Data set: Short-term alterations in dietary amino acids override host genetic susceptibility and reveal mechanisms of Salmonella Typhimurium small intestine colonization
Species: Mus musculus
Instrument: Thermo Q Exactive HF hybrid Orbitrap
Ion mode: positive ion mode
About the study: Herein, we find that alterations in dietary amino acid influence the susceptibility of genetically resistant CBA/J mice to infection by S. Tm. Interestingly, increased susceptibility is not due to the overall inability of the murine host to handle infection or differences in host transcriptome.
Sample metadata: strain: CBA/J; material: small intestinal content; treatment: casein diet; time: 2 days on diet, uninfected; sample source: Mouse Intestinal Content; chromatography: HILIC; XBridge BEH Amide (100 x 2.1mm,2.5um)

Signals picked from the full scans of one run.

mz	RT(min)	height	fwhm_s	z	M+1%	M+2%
451.1666	9.51	9.9e5	6	1	16	4
345.2129	9.51	5.1e5	17	1	18	-
614.3038	9.51	4.5e5	6	2	69	-
521.2384	9.51	4.3e5	6	1	25	-
285.1191	9.52	2.6e6	5	1	12	-
740.8048	9.52	5.0e5	6	2	72	-
374.2144	9.52	4.0e5	5	1	16	-
299.1347	9.53	6.1e5	5	-	-	-
781.7844	9.54	8.3e5	5	1	40	-
391.1454	9.54	5.3e5	6	-	-	-
496.2510	9.54	4.0e5	6	-	-	-
221.0767	9.55	8.8e5	5	-	-	-
262.1032	9.55	9.0e5	7	1	10	-
782.2858	9.56	6.2e5	5	-	-	-
247.1592	9.56	4.1e5	7	-	-	-
317.1929	9.56	3.7e5	5	-	-	-
219.1532	9.58	5.8e5	5	1	6	-
532.3086	9.58	5.3e5	5	1	28	-
84.0812	9.58	4.6e5	4	-	-	-
631.2499	9.58	3.2e5	4	1	30	-
406.1453	9.59	4.8e5	6	-	-	-
274.1395	9.59	1.1e6	14	-	-	-
248.0875	9.59	4.1e5	6	-	-	-
376.1459	9.59	4.0e5	5	1	18	-
527.1580	9.60	2.0e6	32	-	-	-
247.1399	9.60	6.2e5	5	1	10	-
260.0528	9.60	5.8e5	5	-	-	-
85.0288	9.62	3.4e5	7	-	-	-
280.1137	9.62	3.7e5	4	1	12	9
1031.3264	9.63	4.9e5	12	1	45	19
341.1565	9.63	4.8e5	6	1	15	-
367.1722	9.63	3.3e5	12	1	19	-
118.0861	9.64	9.1e5	2	-	-	-
401.2140	9.64	5.5e5	5	-	-	-
355.0111	9.66	4.1e5	5	-	-	-
118.0861	9.67	8.6e5	2	-	-	-
381.1878	9.67	7.5e5	7	1	17	-
596.2771	9.67	5.0e5	7	1	26	6
350.0152	9.67	3.4e5	4	-	-	-
528.1613	9.69	4.5e5	18	-	-	-
85.0288	9.69	4.0e5	2	-	-	-
118.0861	9.69	9.3e5	2	-	-	-
462.2555	9.70	1.0e6	5	1	24	4
1026.3711	9.70	4.5e5	6	1	44	19
438.1715	9.70	3.2e5	11	1	22	-
156.0768	9.71	2.3e6	4	-	-	-
147.1128	9.71	9.3e5	3	-	-	-
85.0288	9.71	5.8e5	5	1	7	-
257.1243	9.71	2.7e6	4	1	11	-
487.1655	9.71	1.5e6	7	1	22	-
505.1760	9.71	1.3e6	8	1	22	-
436.2300	9.71	9.5e5	12	-	-	-
513.7410	9.71	3.6e5	5	2	51	-
325.1127	9.72	2.0e6	6	1	15	3
846.3079	9.72	1.2e6	5	1	38	-
408.2338	9.72	5.3e5	6	-	-	-
422.2493	9.72	4.8e5	12	1	24	-
343.1426	9.72	1.5e6	5	-	-	-
324.1287	9.73	1.9e6	5	1	14	2
219.1339	9.73	1.1e6	4	1	10	-
145.0495	9.73	3.5e5	6	-	-	-
97.0286	9.73	4.3e5	6	-	-	-
683.2712	9.73	3.5e5	4	1	26	-
364.1211	9.73	1.5e6	6	1	13	-
162.0761	9.73	6.8e5	63	-	-	-
387.1972	9.73	3.2e5	5	-	-	-
415.2240	9.75	5.5e5	5	-	-	-
276.1665	9.75	3.6e6	5	1	11	1
76.0394	9.76	4.7e5	3	-	-	-
305.1588	9.77	1.3e6	7	-	-	-
76.0388	9.77	5.4e5	5	-	-	-
118.0861	9.77	9.0e5	4	-	-	-
314.1707	9.79	4.6e5	5	1	13	-
326.1432	9.80	3.4e5	6	1	14	-
304.1723	9.80	3.3e5	5	-	-	-
118.0861	9.80	9.4e5	5	-	-	-
429.2090	9.81	1.3e6	6	1	17	-
344.1813	9.81	4.4e5	5	-	-	-
244.1120	9.81	4.1e5	6	-	-	-
797.3842	9.82	3.5e5	6	-	-	-
213.0981	9.83	3.0e6	4	1	9	-
358.2081	9.83	8.1e5	7	1	20	-
271.1035	9.84	6.7e5	6	1	13	-
684.2551	9.84	2.0e6	9	1	28	8
689.2105	9.85	1.6e6	6	1	27	7
399.1443	9.85	7.9e5	6	1	16	6
285.1192	9.86	1.5e6	5	-	-	-
755.3095	9.86	1.4e6	6	1	35	-
755.8110	9.87	9.7e5	5	1	22	-
118.0861	9.89	9.3e5	2	-	-	-
775.3939	9.91	5.4e5	5	-	-	-
388.2006	9.92	3.4e5	4	2	32	-
118.0861	9.92	9.4e5	2	-	-	-
386.1667	9.93	5.4e5	10	1	18	-
314.1457	9.95	1.8e6	6	1	13	-
364.1211	9.95	4.0e5	6	-	-	-
319.1611	9.96	2.2e6	6	-	-	-
118.0861	9.97	9.3e5	3	-	-	-
708.3029	9.97	3.2e5	4	1	34	-
205.1376	9.98	9.5e5	5	1	4	-
118.0861	9.98	9.1e5	1	-	-	-
535.2928	9.98	4.3e5	6	2	61	-
156.0768	10.00	1.5e6	8	-	-	-
337.1715	10.00	1.0e6	23	-	-	-
340.1971	10.00	5.2e5	5	-	-	-
524.2561	10.00	2.6e6	5	1	21	4
285.1192	10.00	1.5e6	6	1	13	-
460.2398	10.00	5.8e5	6	1	23	-
118.0861	10.01	9.8e5	3	-	-	-
333.1766	10.01	5.1e5	11	1	15	-
243.1088	10.02	1.4e6	5	1	10	-
423.2083	10.02	1.4e6	5	-	-	-
265.1757	10.02	8.5e5	14	-	-	-
205.1183	10.04	1.8e6	4	1	8	-
539.2194	10.04	3.2e5	5	1	21	-
118.0861	10.05	9.0e5	1	-	-	-
262.1509	10.05	2.3e6	6	1	10	-
271.1035	10.06	1.0e6	7	1	11	-
276.1553	10.07	3.5e6	13	1	12	-
118.0861	10.07	9.2e5	2	-	-	-
305.1817	10.07	3.3e5	6	1	16	-
303.1773	10.08	9.2e5	5	1	14	-
289.1617	10.08	6.4e5	5	1	11	-
371.1671	10.08	3.4e5	7	1	18	-
290.1457	10.11	1.7e6	6	1	10	-
504.1919	10.11	7.2e5	6	-	-	-
377.2028	10.11	3.2e5	5	-	-	-
118.0861	10.12	9.8e5	7	-	-	-
275.1712	10.13	2.3e6	8	-	-	-
401.0607	10.13	1.4e6	5	1	10	-
341.1565	10.13	5.5e5	5	1	19	-
526.1740	10.13	3.8e5	6	-	-	-
102.1278	10.13	3.7e5	5	-	-	-
74.0964	10.14	3.5e6	4	-	-	-
261.1556	10.14	1.8e6	3	-	-	-
628.2667	10.14	6.4e5	5	1	33	7
360.1762	10.16	6.4e5	6	1	18	-
797.8267	10.17	4.3e5	6	-	-	-
262.1397	10.18	1.8e6	15	1	12	-
74.0964	10.20	3.4e6	2	-	-	-
516.2412	10.20	3.5e5	5	1	23	-
102.1278	10.21	3.6e5	4	-	-	-
235.1481	10.22	3.7e5	5	1	11	-
156.0768	10.22	5.1e5	17	-	-	-
320.1813	10.24	1.4e6	6	1	13	-
74.0964	10.24	3.6e6	2	-	-	-
289.1617	10.26	1.3e6	5	1	11	-
118.0861	10.28	1.0e6	5	-	-	-
319.1609	10.28	5.3e5	8	-	-	-
241.0309	10.29	2.6e6	6	1	7	9
74.0964	10.30	3.6e6	2	-	-	-
310.1630	10.30	3.6e5	2	-	-	-
447.2193	10.31	3.7e5	5	1	21	-
279.6769	10.32	3.4e5	5	2	28	-
407.2214	10.33	2.2e6	9	-	-	-
308.1814	10.33	1.0e6	11	-	-	-
851.2631	10.33	5.4e5	7	1	37	-
572.2418	10.33	8.0e5	6	1	29	5
118.0861	10.33	1.0e6	3	1	8	-
418.2040	10.33	5.3e5	5	1	19	-
309.1543	10.34	5.7e5	4	-	-	-
310.1631	10.34	5.4e5	2	-	-	-
331.1472	10.35	2.0e6	7	1	13	2
118.0861	10.36	1.0e6	4	-	-	-
748.2923	10.37	6.7e5	5	2	65	-
309.1543	10.37	6.6e5	3	-	-	-
291.1548	10.38	1.7e6	7	-	-	-
310.1632	10.38	7.8e5	5	-	-	-
846.3076	10.38	1.5e6	7	1	34	12
480.2925	10.38	4.5e5	2	1	23	-
309.1756	10.39	5.4e5	9	1	14	-
298.1873	10.39	3.4e5	3	1	17	-
309.1549	10.40	7.6e5	5	-	-	-
318.1767	10.40	4.2e5	4	1	18	-
318.1294	10.42	3.8e5	6	-	-	-
151.0352	10.44	4.7e5	6	-	-	-
118.0861	10.46	9.8e5	6	-	-	-
564.1814	10.46	3.9e5	5	-	-	-
110.0085	10.46	4.9e5	2	-	-	-
74.0963	10.47	3.5e6	6	-	-	-
429.1725	10.47	1.1e6	3	1	19	-
471.2180	10.47	9.4e5	4	1	25	-
406.1928	10.47	4.4e5	4	-	-	-
116.5514	10.47	3.2e5	7	-	-	-
110.0085	10.49	2.1e6	1	-	-	-
309.1546	10.49	1.1e6	6	-	-	-
380.2023	10.49	6.5e5	6	1	15	-
128.0191	10.49	7.8e5	1	-	-	-
291.1548	10.50	2.4e6	6	-	-	-
155.0301	10.50	8.9e5	1	-	-	-
162.0760	10.50	5.6e5	2	-	-	-
381.2001	10.50	4.8e5	6	-	-	-
429.1021	10.50	3.9e5	5	1	24	19
153.0327	10.51	1.3e6	1	-	-	-
118.0861	10.51	9.3e5	1	-	-	-
82.5375	10.51	5.2e5	2	-	-	-
202.9970	10.51	5.2e5	4	1	12	-
123.0402	10.53	7.5e5	5	1	14	15
265.0154	10.54	1.1e6	4	-	-	-
94.0453	10.54	3.6e5	5	-	-	-
